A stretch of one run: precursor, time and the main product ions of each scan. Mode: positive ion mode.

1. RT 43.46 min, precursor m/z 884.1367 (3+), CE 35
823.927  3818
858.510  6205
867.372  6479
869.410  3081
872.099  2724
917.567  5551
1004.459  5917
1187.290  2646
1196.187  3496
1252.728  3322
1863.979  2350
1932.817  5634
1938.193  9999
1952.258  3696
1963.790  2066
1986.255  4248
1997.855  6567
1999.702  2241

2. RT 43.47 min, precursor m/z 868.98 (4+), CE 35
808.146  9999
816.020  2761
844.876  875
893.058  945
921.368  1886
985.826  756
1076.806  1902
1077.557  2636
1667.131  786
1889.857  1246
1904.912  1387
1929.407  975
1931.758  759
1933.600  2383
1960.148  4914
1974.152  924
1988.657  1027
1996.960  4411

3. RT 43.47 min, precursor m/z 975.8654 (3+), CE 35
939.611  623
944.448  552
963.737  627
1203.980  593
1212.747  1759
1260.370  1445
1269.148  1128
1269.844  2239
1333.544  1219
1334.224  525
1391.104  800
1854.516  530
1888.659  974
1944.030  840
1947.335  1764
1965.768  994
1980.814  2175
1997.666  9999

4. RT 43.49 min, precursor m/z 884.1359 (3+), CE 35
805.839  1933
815.136  2220
824.140  3645
858.467  1747
867.484  4382
868.117  1293
872.437  1391
917.578  4719
1004.571  3972
1187.359  1329
1196.279  1321
1252.996  2971
1908.748  2619
1966.099  5068
1968.786  2922
1970.535  1484
1973.265  9999
1989.281  2146

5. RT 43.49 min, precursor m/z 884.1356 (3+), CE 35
815.051  1972
824.104  3791
858.585  4253
867.450  2023
868.119  1651
872.396  1700
917.594  3581
1004.656  3693
1005.690  1268
1196.337  2439
1252.939  2403
1867.856  2214
1889.213  2378
1903.592  1367
1964.431  9999
1983.366  1241
1993.207  4350
1996.958  5405

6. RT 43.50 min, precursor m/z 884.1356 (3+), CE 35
815.034  555
823.907  679
834.615  406
858.362  356
867.418  589
917.648  680
968.691  352
1004.676  802
1110.932  380
1187.271  343
1252.733  304
1880.733  610
1902.632  373
1903.836  368
1934.718  9999
1947.056  3427
1990.004  976
1992.558  341

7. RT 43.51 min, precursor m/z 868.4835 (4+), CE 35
773.370  1409
807.915  9701
816.442  2129
893.326  1171
921.496  3706
985.762  1213
1077.047  4338
1845.103  1642
1892.354  4394
1899.947  1698
1929.831  9999
1945.909  2859
1956.557  1678
1957.253  2237
1977.861  1344
1981.406  2373
1986.318  2447
1987.101  2372

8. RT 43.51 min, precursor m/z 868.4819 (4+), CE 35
695.078  912
751.851  591
783.512  574
808.039  9999
809.146  739
816.191  3845
844.907  1081
892.776  1446
921.354  2494
922.185  622
971.213  881
985.742  1506
1026.636  597
1077.009  4201
1077.876  676
1126.502  964
1175.111  581
1988.558  2190

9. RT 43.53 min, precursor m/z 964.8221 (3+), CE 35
858.815  2861
945.318  2160
1146.284  1892
1187.125  2085
1196.023  2187
1243.778  2101
1252.854  9130
1316.935  6972
1374.147  4028
1810.346  2243
1876.024  1997
1902.617  9999
1909.837  4099
1949.649  4499
1950.264  2900
1967.819  4943
1985.872  7236
1991.410  2158

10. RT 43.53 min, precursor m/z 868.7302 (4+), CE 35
723.211  1260
807.991  9999
808.691  1733
816.356  4365
844.492  1333
892.562  1572
921.201  1737
921.805  1538
938.523  1769
1076.914  3371
1077.515  1429
1811.329  1356
1849.880  1532
1943.957  3842
1961.539  1877
1990.682  5737
1993.018  2680
1994.915  7133

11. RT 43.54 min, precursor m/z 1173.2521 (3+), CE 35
689.867  2834
880.300  1498
1021.741  1648
1034.773  1606
1155.635  3444
1378.709  2536
1379.733  1501
1524.690  1682
1577.855  1677
1758.845  1351
1872.870  1660
1901.615  3901
1902.540  1422
1932.932  2439
1947.262  8407
1949.656  9999
1960.409  1360
1973.183  6542

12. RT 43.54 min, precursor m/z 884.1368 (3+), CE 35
721.516  1518
814.867  2546
823.959  2575
858.814  1577
867.464  3689
868.121  3178
872.407  2269
917.651  3171
1004.715  4936
1111.707  1793
1196.074  1675
1253.109  2373
1920.387  2153
1935.852  9999
1975.813  1440
1979.747  5620
1989.705  2145
1992.027  1588

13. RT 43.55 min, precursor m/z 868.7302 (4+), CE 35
723.676  782
807.971  6552
808.989  648
816.257  1520
892.872  803
985.687  756
986.326  951
1077.304  3713
1797.671  835
1811.284  1158
1902.087  5493
1904.366  9999
1953.808  4697
1965.472  3449
1970.603  1604
1978.178  2778
1980.752  749
1985.336  823

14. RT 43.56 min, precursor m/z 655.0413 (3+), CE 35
480.284  314
498.284  1112
516.221  1203
592.006  238
597.935  555
643.215  492
643.918  230
667.158  228
724.680  9999
725.637  287
780.020  452
780.828  237
789.221  2842
839.793  2500
915.837  323
1860.084  608
1879.836  870
1896.898  1011

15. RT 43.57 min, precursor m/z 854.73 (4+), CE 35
723.511  2308
773.233  1836
808.867  1911
816.347  5952
892.957  4670
893.777  1880
921.404  6904
969.541  1482
970.781  1765
986.198  1742
988.053  1485
1095.987  1455
1126.586  1440
1812.557  1813
1908.200  6005
1940.488  1839
1959.458  9999
1976.698  1919

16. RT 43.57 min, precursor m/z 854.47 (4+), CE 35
723.483  547
773.486  815
808.042  991
816.131  567
893.077  929
921.310  708
986.025  527
1042.047  691
1126.791  569
1846.371  446
1898.179  4387
1928.422  493
1949.452  1836
1956.181  976
1958.195  1861
1977.110  3281
1983.965  889
1991.913  9999

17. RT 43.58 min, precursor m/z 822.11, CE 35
416.335  365
556.882  766
625.639  287
713.427  289
756.678  508
776.182  3298
777.164  398
781.540  406
784.138  9999
784.973  901
785.703  317
789.631  483
797.301  317
798.455  289
802.854  457
804.874  314
806.476  340
810.076  260

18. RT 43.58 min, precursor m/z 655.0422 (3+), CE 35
385.933  354
387.271  299
480.148  360
498.208  995
516.284  958
597.861  412
637.399  307
643.249  1356
667.123  442
724.588  9999
780.131  875
789.075  2639
789.983  559
833.651  785
839.653  1913
915.912  283
1809.001  1875
1955.060  280

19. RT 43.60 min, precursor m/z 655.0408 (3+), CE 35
369.232  432
480.254  384
498.234  677
516.211  1305
597.898  467
637.107  488
643.332  1070
724.572  9999
725.282  572
780.057  447
789.150  2927
833.536  611
839.659  2125
1904.011  450
1913.628  3032
1919.576  4240
1937.632  506
1945.648  543

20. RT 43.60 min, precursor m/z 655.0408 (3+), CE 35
369.123  293
498.205  922
516.236  1042
591.826  320
597.902  602
637.386  248
643.272  530
666.978  343
724.731  9999
780.189  689
789.026  2199
789.670  778
839.804  2373
896.400  210
915.784  268
1942.265  435
1957.405  538

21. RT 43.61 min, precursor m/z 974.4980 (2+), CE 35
557.532  759
575.305  1528
858.507  1814
859.155  918
867.749  2634
956.751  2278
1173.640  991
1342.841  843
1373.694  4987
1374.767  2981
1646.773  1517
1647.740  2578
1733.765  3994
1734.836  2798
1806.594  982
1943.093  953
1944.438  9999
1945.322  2248

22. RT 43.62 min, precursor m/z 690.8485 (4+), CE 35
624.597  960
629.188  1084
649.484  954
653.845  7870
658.381  715
781.718  2602
810.494  734
838.580  1897
844.554  1918
865.338  568
871.523  7870
877.493  9999
1707.098  1612
1913.626  2517
1923.012  1638
1958.781  1338
1969.242  1199
1991.935  846

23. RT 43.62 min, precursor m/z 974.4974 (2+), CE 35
808.907  783
810.039  598
849.572  792
858.195  868
867.559  1294
1098.498  581
1149.889  556
1159.433  631
1260.140  579
1341.725  716
1373.687  2710
1575.754  571
1646.521  2043
1733.688  4196
1876.881  3386
1909.376  9999
1938.662  1017
1948.502  2724

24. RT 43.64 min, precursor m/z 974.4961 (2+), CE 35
575.328  1027
849.596  1409
858.563  4582
867.546  3696
956.620  1643
959.285  774
1030.132  803
1274.556  1302
1341.709  3327
1373.725  7182
1488.744  1754
1575.607  846
1646.769  3286
1715.754  975
1733.765  9999
1827.795  904
1924.675  2285
1938.092  3134

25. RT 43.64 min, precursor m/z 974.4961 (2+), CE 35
575.241  1411
858.556  6894
859.265  1454
867.668  8036
1218.651  1494
1373.789  8774
1374.795  4336
1488.805  1806
1646.660  6386
1647.908  2252
1733.816  9999
1734.758  5283
1751.061  1456
1850.189  1539
1855.376  1589
1928.084  1681
1945.280  1737
1948.680  8368

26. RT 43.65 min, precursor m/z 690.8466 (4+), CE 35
624.495  1992
649.457  1236
653.869  9999
658.207  3711
781.549  3125
810.641  1338
838.295  3281
838.927  1245
844.425  1710
865.639  2217
871.326  7851
871.984  1335
877.390  8915
1959.968  1095
1971.252  1240
1985.641  1329
1986.814  1886
1992.396  3913

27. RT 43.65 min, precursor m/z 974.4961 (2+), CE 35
575.285  1815
607.299  1815
800.085  2199
858.875  2566
859.617  2273
867.412  1697
868.284  4790
956.918  2448
1341.855  2148
1373.804  3217
1374.909  2793
1376.027  1921
1647.991  4143
1734.006  2678
1734.807  9999
1736.058  2466
1859.199  2602
1907.439  5620

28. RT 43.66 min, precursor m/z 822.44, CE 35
548.202  280
556.816  455
629.700  275
723.036  288
776.661  239
781.508  454
783.663  410
784.283  9999
785.903  405
786.740  212
802.766  497
804.076  294
807.383  271

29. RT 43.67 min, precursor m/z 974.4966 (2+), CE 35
575.299  1310
607.353  896
674.165  787
849.534  1202
858.345  2649
867.360  2895
956.406  1133
1173.453  894
1274.591  1078
1341.697  1410
1373.223  1766
1373.838  7284
1488.782  1992
1646.700  3735
1647.334  810
1733.747  9999
1865.323  1699
1890.261  870

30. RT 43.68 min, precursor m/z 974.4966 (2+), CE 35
557.315  1100
575.267  1515
815.190  1194
849.579  1243
858.577  5556
867.799  7636
956.696  3237
1173.636  1352
1341.743  2905
1373.663  8769
1374.676  4404
1488.736  2103
1646.675  3794
1647.731  1588
1733.767  9999
1734.880  5571
1880.907  1323
1949.415  1036

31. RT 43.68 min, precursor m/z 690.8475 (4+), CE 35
629.181  1643
653.802  9999
658.248  3117
781.820  3833
832.258  1691
838.383  5644
844.440  2189
865.442  1640
871.354  9784
877.374  8090
878.095  1666
1910.608  2763
1912.168  1238
1929.272  2107
1940.299  1772
1971.214  3486
1972.139  3252
1992.437  1861

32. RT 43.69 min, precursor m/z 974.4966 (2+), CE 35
575.254  2607
776.627  2344
849.971  1975
858.851  4013
859.605  1682
868.044  8505
1035.812  1566
1342.714  2612
1373.897  4001
1374.818  9999
1375.840  1578
1489.732  2395
1647.937  6122
1734.139  2690
1734.869  7363
1735.868  4782
1928.094  2656
1941.818  4309

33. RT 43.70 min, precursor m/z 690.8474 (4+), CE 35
624.518  1278
629.071  1625
649.546  908
653.892  8529
655.231  701
658.384  2759
677.994  771
781.612  1211
838.477  3957
844.486  2253
871.506  9999
877.303  7655
877.985  1572
1925.545  710
1958.866  2761
1991.866  2109
1994.685  1859
1996.843  3444

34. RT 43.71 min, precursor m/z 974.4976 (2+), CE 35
575.267  1781
858.719  4138
867.830  6635
1342.850  1473
1373.609  7880
1374.734  6703
1375.859  1997
1488.782  1742
1489.639  1429
1646.662  2473
1647.755  3742
1648.789  1595
1733.751  6533
1734.747  9999
1735.811  3620
1833.780  2287
1899.431  2553
1902.698  2217

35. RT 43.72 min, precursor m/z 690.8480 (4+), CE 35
624.717  1445
642.481  694
653.743  9999
654.720  751
658.270  2607
660.785  938
781.688  3510
810.580  660
832.451  1391
838.432  3086
844.463  2629
865.793  938
871.415  9755
877.464  9867
1977.044  3635
1980.627  5771
1983.105  1439
1984.098  6044

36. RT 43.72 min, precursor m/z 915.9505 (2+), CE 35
493.302  2395
582.397  9999
669.223  1793
766.353  1947
767.914  2265
807.297  1905
825.411  2937
853.325  4487
865.610  2556
897.300  1979
899.420  2082
966.407  2257
978.651  3444
979.525  2010
1051.941  4938
1100.458  2048
1249.541  9735
1338.759  8837

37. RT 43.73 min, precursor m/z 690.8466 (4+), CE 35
633.189  1388
648.921  1726
653.827  6039
658.146  1883
781.581  2641
838.401  2037
844.421  1485
871.286  4697
877.363  7724
1895.236  2408
1907.961  1739
1931.251  9999
1938.523  1971
1943.459  1783
1972.241  7211
1979.426  2418
1982.497  5468
1993.875  1383

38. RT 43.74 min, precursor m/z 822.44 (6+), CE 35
557.176  408
781.399  477
784.264  4187
785.302  750
807.235  353
867.242  419
889.755  412
940.314  334
940.947  9999
942.117  913
943.672  283
1025.348  285
1879.656  436
1906.602  865
1930.448  274
1967.349  437
1970.146  334
1983.819  460

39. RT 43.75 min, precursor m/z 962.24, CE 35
642.505  3630
732.147  4992
750.411  8705
812.303  5205
815.216  5361
818.873  3647
842.560  4087
846.321  3657
906.885  5639
916.844  7646
930.250  5766
933.156  4846
935.410  4216
941.261  5790
942.191  9999
944.750  5864
947.144  5307
950.329  8368

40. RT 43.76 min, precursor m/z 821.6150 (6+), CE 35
781.034  631
784.150  5102
784.979  1133
867.630  779
940.734  6733
941.353  2900
969.851  467
1887.837  1442
1925.797  615
1934.221  804
1945.997  1444
1950.374  2292
1966.983  9999
1970.261  713
1983.893  467
1986.664  626
1989.120  503
1993.025  3872

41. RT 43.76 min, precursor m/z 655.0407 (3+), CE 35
498.352  569
516.145  1053
573.137  769
597.937  1454
626.476  705
643.715  1098
644.719  550
699.283  572
720.645  413
724.691  9999
725.664  664
737.256  632
780.048  745
789.213  2256
839.730  2055
1899.508  1247
1944.647  377
1962.844  789

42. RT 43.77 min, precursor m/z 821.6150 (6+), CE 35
781.308  336
784.259  4921
785.092  911
786.232  355
803.832  562
806.325  272
867.135  733
900.494  337
937.175  359
940.966  9999
941.885  855
942.973  324
1025.248  246
1880.729  481
1971.465  365
1986.168  543
1993.880  840
1996.643  293

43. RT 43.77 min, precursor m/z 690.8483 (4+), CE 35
653.793  8603
654.503  818
658.267  3120
776.933  869
781.772  2802
811.282  785
832.345  834
838.193  2436
838.880  1656
844.391  1749
862.579  762
865.633  1189
871.538  9999
877.500  9760
1962.599  743
1986.080  4170
1995.951  2042
1997.080  3574

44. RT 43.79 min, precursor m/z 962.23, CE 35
250.816  1661
545.136  2153
559.537  1792
636.621  4699
717.789  1849
750.374  9999
788.481  3520
812.438  3603
813.604  2751
825.887  2042
893.780  2012
899.120  1500
907.428  1500
925.690  2658
930.629  3359
942.083  2553
946.290  5703
947.303  3125

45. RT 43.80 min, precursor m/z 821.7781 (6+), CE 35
781.717  676
784.194  3842
867.273  537
937.365  875
940.798  9999
941.757  547
1083.659  573
1792.487  661
1846.514  553
1875.589  1265
1902.239  754
1905.363  4021
1934.426  6410
1962.670  620
1976.043  507
1990.328  660
1992.229  3352
1994.557  3137

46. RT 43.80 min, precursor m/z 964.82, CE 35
479.264  4130
554.451  3552
613.705  3830
634.970  3742
637.445  3884
684.231  3684
704.341  4087
823.681  3996
833.167  3806
844.704  5732
852.680  4304
866.364  3950
902.238  4853
903.786  3999
905.717  7953
916.147  7358
925.343  9999
940.631  4301

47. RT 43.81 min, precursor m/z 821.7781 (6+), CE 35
768.409  516
772.423  521
784.076  4455
785.278  569
867.221  1294
913.464  516
940.642  9999
1016.945  663
1470.161  494
1843.193  1333
1894.511  561
1897.934  632
1946.225  1050
1959.811  1855
1966.498  804
1977.697  2868
1985.155  547
1987.653  4016

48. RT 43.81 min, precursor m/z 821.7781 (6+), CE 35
710.116  495
717.011  565
781.259  514
784.076  4880
785.148  557
799.361  397
828.916  576
837.793  434
922.847  556
935.567  405
940.696  9999
941.839  491
969.850  1073
1743.366  446
1849.708  812
1907.107  4594
1950.292  2479
1982.297  5580

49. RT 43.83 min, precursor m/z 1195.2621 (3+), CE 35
675.510  2309
699.654  1244
805.154  698
854.072  780
910.920  2463
1076.144  1327
1076.751  815
1432.658  828
1446.120  770
1454.962  9999
1763.696  1022
1850.653  1608
1902.411  5014
1906.601  7577
1917.933  3745
1934.743  1969
1953.159  776
1968.855  702

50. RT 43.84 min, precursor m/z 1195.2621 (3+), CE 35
675.410  2104
699.387  1725
700.011  743
804.668  1284
854.175  1880
910.814  4919
1012.103  690
1076.423  3850
1151.747  1222
1432.610  1251
1455.042  9999
1455.832  4545
1763.700  1159
1876.684  655
1907.019  797
1942.149  5712
1989.738  7138
1993.680  5161

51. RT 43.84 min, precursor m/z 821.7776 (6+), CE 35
780.824  467
784.236  5419
785.737  507
793.633  489
867.454  1095
869.005  659
891.224  337
901.039  660
920.337  466
937.333  533
940.778  9999
941.967  366
942.788  352
1933.562  1892
1960.940  470
1965.214  482
1971.378  319
1979.665  333

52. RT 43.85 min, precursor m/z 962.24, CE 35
474.284  4470
734.576  5351
750.459  6742
764.078  5463
788.406  4013
822.766  8837
878.918  5766
895.255  5737
900.582  9140
915.029  4323
915.863  5981
919.253  8900
921.401  4143
925.318  9999
933.958  5131
936.728  8466
942.437  4787
943.430  8466

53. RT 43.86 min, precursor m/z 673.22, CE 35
327.197  1909
518.585  1881
526.220  3488
555.582  1841
558.037  4682
559.327  9999
591.247  4538
592.759  3332
626.052  3095
630.251  4155
650.008  2680
652.561  5615
655.922  4296
657.074  3847
658.558  4231
659.376  3930
660.010  9892
661.883  4594

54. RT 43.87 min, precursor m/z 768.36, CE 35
358.136  5161
376.162  1141
480.282  2744
505.085  9999
523.017  1405
595.239  1589
692.383  1222
694.627  1167
698.435  1877
719.225  1461
729.762  1909
738.592  2583
740.868  1732
742.371  1598
749.864  1182
750.500  4763
751.360  1120
758.346  4191

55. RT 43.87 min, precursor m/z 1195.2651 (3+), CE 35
675.431  2439
699.445  2143
853.973  1860
910.752  4602
1076.338  3618
1446.019  1496
1454.775  9999
1455.528  5956
1763.670  2981
1831.525  3613
1908.837  2446
1929.268  1980
1950.024  2054
1961.911  2450
1969.734  5585
1983.829  2210
1991.475  1470
1992.378  8891

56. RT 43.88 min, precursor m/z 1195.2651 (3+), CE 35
675.299  817
699.571  593
854.371  318
910.762  1044
1012.183  263
1076.138  356
1076.835  458
1432.646  360
1446.468  260
1455.057  2593
1455.819  688
1878.278  484
1887.339  315
1918.251  1733
1955.021  526
1957.754  1774
1989.542  9999
1994.693  284

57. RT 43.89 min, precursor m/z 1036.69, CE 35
507.083  1295
868.880  1007
873.548  1117
878.714  1262
898.679  1382
905.863  1221
912.229  9999
928.480  1832
941.010  1561
949.627  3086
972.599  2697
978.947  1335
986.830  3872
990.092  1452
996.441  3161
1017.955  3291
1018.669  830
1023.456  1137

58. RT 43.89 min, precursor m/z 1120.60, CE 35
468.151  5161
585.284  6508
670.264  2895
680.230  3037
728.567  4353
746.999  3466
751.582  4243
776.405  5043
779.713  5058
871.280  4926
875.311  2907
899.227  6640
900.825  8280
903.036  2668
916.477  6835
986.463  2446
1105.038  9999
1105.702  4299

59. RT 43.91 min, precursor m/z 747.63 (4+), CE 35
688.118  729
705.824  4113
710.358  1769
923.170  1824
946.697  797
1793.754  1089
1879.394  707
1899.828  1063
1904.779  729
1913.698  3535
1943.359  1629
1956.572  773
1961.848  1191
1975.587  2347
1984.178  6078
1985.919  9999
1992.275  886
1992.983  1001

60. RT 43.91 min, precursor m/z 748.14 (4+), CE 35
688.285  588
692.287  462
705.906  6552
710.513  9999
856.730  651
923.301  1250
941.091  1288
946.878  6132
1804.729  525
1812.576  533
1866.689  1401
1957.612  702
1961.187  1102
1981.548  5678
1982.988  553
1995.109  487
1996.183  4311
1997.653  2278

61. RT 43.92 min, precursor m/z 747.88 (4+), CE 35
688.300  1379
692.733  849
705.905  8490
710.333  9999
792.958  520
851.527  562
856.478  1166
906.237  610
923.139  2097
929.478  513
940.763  840
946.771  5981
1957.297  2754
1965.075  691
1977.073  1402
1989.621  1437
1990.958  1822
1997.890  598

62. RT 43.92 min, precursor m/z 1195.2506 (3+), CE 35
675.243  1985
699.819  1041
910.730  3391
1076.588  3159
1151.878  2341
1446.360  1092
1454.962  5048
1455.818  2265
1880.541  1822
1883.793  5722
1905.702  9999
1926.942  1427
1954.576  4387
1987.072  7060
1987.966  1412
1992.779  4589
1994.725  4170
1998.030  1101

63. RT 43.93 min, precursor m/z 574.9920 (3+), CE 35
455.461  635
481.149  884
486.482  863
494.956  3540
530.911  756
557.364  1329
563.346  9999
594.231  1021
629.503  971
630.161  770
634.074  685
659.500  736
695.010  1005
699.032  948
735.451  3039
762.061  1059
788.623  688
789.500  863

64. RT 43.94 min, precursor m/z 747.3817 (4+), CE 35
705.807  5746
710.249  9999
770.732  670
856.691  876
946.752  8383
1156.032  816
1889.403  738
1904.859  3508
1927.456  847
1935.912  7294
1944.574  694
1952.016  908
1965.558  764
1968.213  2610
1972.792  1979
1979.844  2397
1989.950  1202
1999.805  4018

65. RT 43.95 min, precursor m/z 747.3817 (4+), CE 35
705.581  929
710.239  515
731.692  598
760.178  418
946.640  1723
1905.652  773
1912.480  9999
1927.436  1308
1945.132  609
1948.733  431
1957.127  593
1960.334  518
1967.945  2147
1972.281  1616
1976.114  357
1979.679  9916
1991.565  862
1995.163  1025

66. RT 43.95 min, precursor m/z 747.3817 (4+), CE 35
685.652  548
688.213  1286
692.511  584
705.917  6723
710.345  9999
851.574  474
917.204  580
922.962  1719
940.950  1012
946.928  8539
1744.269  748
1958.305  4069
1969.518  928
1971.674  4475
1982.373  4375
1983.074  439
1990.393  1600
1997.729  487

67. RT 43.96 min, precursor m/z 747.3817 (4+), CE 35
685.171  311
688.316  846
692.710  827
705.891  6103
710.414  7001
711.173  324
730.255  323
856.654  1061
908.618  413
917.323  418
923.143  1216
940.809  678
946.890  9999
1893.686  488
1931.172  466
1951.595  504
1994.968  391
1999.663  1166

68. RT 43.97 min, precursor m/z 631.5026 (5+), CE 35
605.397  1593
615.417  345
619.015  1855
619.775  331
620.952  337
696.139  368
724.214  984
749.499  834
752.028  712
756.591  9999
1798.581  1094
1926.566  526
1952.829  346
1984.734  380
1985.338  373
1988.912  692
1990.245  2063
1998.654  389

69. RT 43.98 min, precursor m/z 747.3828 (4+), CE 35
688.030  1365
705.908  8876
710.310  9999
946.767  8085
1856.140  1305
1860.438  978
1894.030  2671
1909.046  1184
1921.526  4543
1922.151  916
1949.683  871
1962.371  1296
1963.703  4111
1966.450  2524
1969.363  2934
1971.098  1238
1976.561  1142
1998.984  3022

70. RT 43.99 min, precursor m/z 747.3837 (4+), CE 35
688.149  603
692.838  1626
705.899  6816
710.313  7655
923.326  726
946.883  9999
1823.849  4035
1894.432  4948
1903.684  1187
1906.163  521
1914.436  6196
1925.566  757
1942.808  524
1952.489  550
1955.426  3659
1991.846  580
1993.446  1427
1999.485  3659

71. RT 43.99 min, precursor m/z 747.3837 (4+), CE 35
692.681  1658
705.975  9999
710.568  8446
917.887  884
923.424  1816
940.651  2223
946.884  9286
947.821  1225
1844.117  1450
1904.678  1299
1929.979  1701
1940.424  1354
1942.786  1295
1976.535  1638
1990.461  2358
1994.103  1266
1997.974  4155
1999.381  8168

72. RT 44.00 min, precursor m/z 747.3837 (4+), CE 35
705.782  2059
709.404  1009
710.217  2810
720.424  1163
729.300  1523
732.596  821
922.932  990
946.646  3103
1814.120  831
1890.283  2268
1897.430  963
1899.847  2961
1915.431  1180
1920.668  795
1960.753  1048
1977.688  9999
1995.791  2019
1998.771  2807

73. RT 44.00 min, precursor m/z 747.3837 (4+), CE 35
681.500  536
688.384  1243
692.859  662
706.092  8315
710.556  9584
856.624  767
917.383  660
923.414  1805
941.326  1141
947.108  9999
1841.576  5170
1848.515  1712
1891.411  636
1914.977  1457
1962.525  2440
1969.583  535
1975.408  1339
1995.204  3025

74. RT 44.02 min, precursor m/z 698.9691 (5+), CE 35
474.112  2378
521.506  9999
630.560  1416
637.547  1452
730.489  1684
758.692  859
815.636  1125
817.818  5175
818.604  1599
849.594  4414
946.695  679
981.823  986
1864.591  2312
1950.849  1093
1970.124  1428
1971.940  673
1976.931  709
1981.004  1405

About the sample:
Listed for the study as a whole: food metagenome, blank sample
Instrument: LTQ-FT (Thermo Fisher Scientific)
Run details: organism: food metagenome; food: Pork sausage Vienna
Study: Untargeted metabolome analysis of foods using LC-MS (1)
